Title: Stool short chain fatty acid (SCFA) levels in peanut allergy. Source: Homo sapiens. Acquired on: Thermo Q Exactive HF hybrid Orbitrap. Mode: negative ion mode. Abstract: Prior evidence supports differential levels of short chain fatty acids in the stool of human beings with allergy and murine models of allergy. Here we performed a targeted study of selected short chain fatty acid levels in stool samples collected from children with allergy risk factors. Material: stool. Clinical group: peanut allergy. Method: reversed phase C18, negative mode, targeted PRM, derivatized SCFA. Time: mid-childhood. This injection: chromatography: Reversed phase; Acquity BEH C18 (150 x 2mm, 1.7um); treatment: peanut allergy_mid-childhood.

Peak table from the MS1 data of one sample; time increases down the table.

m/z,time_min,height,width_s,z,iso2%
260.0045,10.78,9.8e3,4,-,-
482.2051,10.78,3.9e4,3,1,-
245.0047,10.78,1.2e4,3,-,-
279.9549,10.78,1.1e4,4,-,-
316.8913,10.78,1.1e4,2,-,-
396.8916,10.78,1.0e4,10,-,-
436.1995,10.78,8.9e3,1,-,-
304.9154,10.78,8.8e3,3,-,-
251.0313,10.78,8.2e3,2,-,-
174.9143,10.78,7.5e3,7,-,-
178.9771,10.78,1.0e4,6,-,-
451.0226,10.78,9.3e3,3,-,-
443.0527,10.79,8.7e3,5,-,-
461.0248,10.79,7.8e3,1,-,-
166.0138,10.79,7.3e3,1,-,-
426.9827,10.79,1.2e4,15,-,-
212.9968,10.79,9.8e3,2,-,-
459.0479,10.79,8.2e3,3,-,-
251.0148,10.80,8.6e3,5,-,-
327.0280,10.80,8.2e3,2,-,-
374.2089,10.80,2.4e4,3,-,-
369.1208,10.80,1.6e4,2,-,-
323.1152,10.80,1.1e4,1,-,-
262.8514,10.80,8.6e3,2,-,-
266.1515,10.81,2.8e4,12,-,-
483.3333,10.81,1.8e4,2,-,-
174.9981,10.81,1.2e4,8,-,-
293.0030,10.81,1.2e4,1,-,-
409.0508,10.81,9.2e3,8,-,-
311.8337,10.81,7.8e3,4,-,-
343.0799,10.81,1.7e4,3,-,-
172.8296,10.81,1.2e4,5,-,-
239.0145,10.81,1.0e4,7,-,-
343.8674,10.81,9.7e3,4,-,-
368.8900,10.81,9.7e3,9,-,-
393.0201,10.81,9.6e3,1,-,-
485.0046,10.81,9.1e3,6,-,-
457.0322,10.81,8.6e3,7,-,-
241.8921,10.81,8.6e3,3,-,-
168.8355,10.82,1.3e4,13,-,-
282.9499,10.82,1.1e4,6,-,-
254.8922,10.82,2.5e4,4,-,-
256.8897,10.82,2.2e4,5,-,-
216.9927,10.82,1.0e4,2,-,-
186.9983,10.82,9.5e3,4,-,-
180.9229,10.82,9.5e3,2,-,-
236.9989,10.82,8.5e3,5,-,-
266.9480,10.82,8.3e3,2,-,-
212.9969,10.82,8.3e3,2,-,-
272.0447,10.83,1.4e4,2,-,-
237.9449,10.83,1.4e4,3,-,-
359.0340,10.83,9.4e3,6,-,-
403.2341,10.84,1.4e4,3,-,-
267.1440,10.84,1.1e4,8,-,-
254.9898,10.84,9.8e3,8,-,-
235.0200,10.84,9.5e3,2,-,-
368.9792,10.84,8.5e3,4,-,-
434.9914,10.84,1.1e4,32,-,-
334.9937,10.84,1.1e4,9,-,-
248.9962,10.84,9.3e3,5,-,-
187.1334,10.84,9.1e3,3,-,-
185.0272,10.84,8.7e3,3,-,-
223.9019,10.84,9.2e3,2,-,-
479.0153,10.84,9.2e3,8,-,-
465.0380,10.84,9.0e3,2,-,-
356.2294,10.85,3.3e4,3,-,-
351.1242,10.85,2.5e4,2,-,-
305.1186,10.85,1.8e4,2,-,-
290.9872,10.85,1.0e4,6,-,-
352.9883,10.85,9.9e3,2,-,-
377.0448,10.85,9.0e3,3,-,-
442.8944,10.85,8.4e3,2,-,-
278.1340,10.86,3.5e4,3,-,-
329.2336,10.86,1.4e4,3,-,-
379.0041,10.86,8.9e3,3,-,-
324.1396,10.86,3.6e4,3,-,-
464.2771,10.86,1.5e4,3,-,-
361.0497,10.86,9.5e3,3,-,-
228.9028,10.86,9.5e3,4,-,-
264.9347,10.86,8.7e3,5,-,-
308.9165,10.87,9.4e3,5,-,-
317.8305,10.87,7.6e3,3,-,-
439.0216,10.87,7.5e3,4,-,-
237.9248,10.87,7.5e3,2,-,-
449.1506,10.87,2.1e4,3,-,-
198.9224,10.87,1.0e4,9,-,-
279.9548,10.87,7.2e3,2,-,-
212.9973,10.88,1.0e4,5,-,-
277.1845,10.88,9.0e3,3,-,-
324.9890,10.88,8.0e3,2,-,-
267.0263,10.88,9.9e3,6,-,-
289.0078,10.88,7.2e3,1,-,-
321.1207,10.89,2.0e4,3,-,-
319.0227,10.89,1.1e4,4,-,-
424.0114,10.89,9.0e3,2,-,-
152.9961,10.89,8.8e3,3,-,-
366.9838,10.89,8.8e3,4,-,-
456.9941,10.89,8.7e3,4,-,-
166.0138,10.89,8.5e3,3,-,-
171.8311,10.89,3.7e4,2,-,-
275.1154,10.89,1.6e4,3,-,-
244.1636,10.89,1.6e4,3,-,-
393.0560,10.89,1.1e4,7,-,-
459.0479,10.89,9.3e3,5,-,-
247.0200,10.89,8.0e3,1,-,-
356.9797,10.90,9.4e3,4,-,-
254.9898,10.90,8.9e3,3,-,-
242.8747,10.90,7.6e3,3,-,-
394.9763,10.91,1.3e4,7,-,-
403.2342,10.91,1.4e4,2,-,-
293.0032,10.91,1.0e4,6,-,-
162.0189,10.91,1.0e4,9,-,-
310.9775,10.91,1.0e4,4,-,-
261.0005,10.91,8.5e3,2,-,-
437.0069,10.91,7.8e3,3,-,-
232.0729,10.92,8.6e3,2,-,-
171.8311,10.92,3.7e4,3,-,-
297.0369,10.92,1.0e4,2,-,-
443.0529,10.92,9.1e3,2,-,-
314.9886,10.92,2.7e4,4,-,-
224.9956,10.92,8.4e3,4,-,-
194.0567,10.92,8.3e3,3,-,-
251.0149,10.92,7.7e3,2,-,-
311.8338,10.93,9.6e3,5,-,-
277.1845,10.93,7.8e3,2,-,-
442.8944,10.93,9.5e3,3,-,-
409.0510,10.93,8.4e3,4,-,-
286.9762,10.93,8.3e3,2,-,-
361.0637,10.94,1.9e4,2,-,-
297.0474,10.94,1.3e4,2,-,-
343.8675,10.94,9.4e3,3,-,-
324.9891,10.94,9.7e3,4,-,-
239.0145,10.94,8.6e3,5,-,-
269.0531,10.95,1.1e4,2,-,-
208.0725,10.95,1.0e4,6,-,-
308.9166,10.95,9.7e3,3,-,-
339.0269,10.95,9.5e3,2,-,-
327.0280,10.95,8.5e3,5,-,-
424.0113,10.95,7.9e3,3,-,-
352.9888,10.95,7.9e3,2,-,-
174.9982,10.95,7.3e3,3,-,-
262.9953,10.95,1.3e4,5,-,-
197.0027,10.95,9.9e3,4,-,-
461.0248,10.95,8.6e3,2,-,-
359.2444,10.96,1.5e4,2,-,-
299.0169,10.96,1.1e4,4,-,-
377.0446,10.96,9.5e3,4,-,-
327.1806,10.97,8.7e3,2,-,-
